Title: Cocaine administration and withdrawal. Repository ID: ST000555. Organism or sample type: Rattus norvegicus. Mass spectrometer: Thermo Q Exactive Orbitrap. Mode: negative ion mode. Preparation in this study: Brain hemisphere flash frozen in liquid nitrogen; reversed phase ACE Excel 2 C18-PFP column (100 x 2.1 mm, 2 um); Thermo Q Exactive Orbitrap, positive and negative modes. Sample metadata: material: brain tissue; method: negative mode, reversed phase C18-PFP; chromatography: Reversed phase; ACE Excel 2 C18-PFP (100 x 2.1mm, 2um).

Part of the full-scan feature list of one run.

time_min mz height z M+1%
4.07 845.3 1.5e4 - -
4.07 777.3 1.0e4 - -
4.07 846.0 9.7e3 - -
4.07 776.5 6.8e3 - -
4.07 227.3 6.6e3 - -
4.07 635.5 6.0e3 - -
4.07 355.2 1.0e4 1 34
4.07 676.2 6.7e3 - -
4.07 250.4 5.9e3 - -
4.07 456.2 5.9e3 - -
4.08 204.1 1.0e4 - -
4.08 253.2 7.4e3 - -
4.09 410.3 2.9e4 1 27
4.09 155.2 1.4e4 - -
4.10 271.2 1.6e4 - -
4.10 313.1 6.3e3 - -
4.10 531.3 3.7e4 1 32
4.10 895.3 1.4e4 - -
4.10 984.8 9.1e3 1 62
4.10 614.9 9.0e3 - -
4.10 983.9 8.2e3 - -
4.10 637.1 6.7e3 - -
4.10 607.3 5.8e3 - -
4.11 321.1 1.0e4 1 21
4.11 593.1 1.0e4 - -
4.11 309.4 5.7e3 - -
4.12 592.9 1.0e4 - -
4.12 963.3 6.4e3 - -
4.13 679.7 1.7e4 - -
4.13 783.2 6.4e3 1 24
4.13 819.3 3.5e4 - -
4.13 879.7 2.7e4 1 31
4.13 594.3 2.5e4 1 23
4.13 695.9 2.2e4 - -
4.13 274.2 2.2e4 1 22
4.13 870.9 1.7e4 - -
4.13 296.7 1.6e4 - -
4.13 141.1 1.5e4 - -
4.13 629.1 1.3e4 - -
4.13 442.3 8.7e3 - -
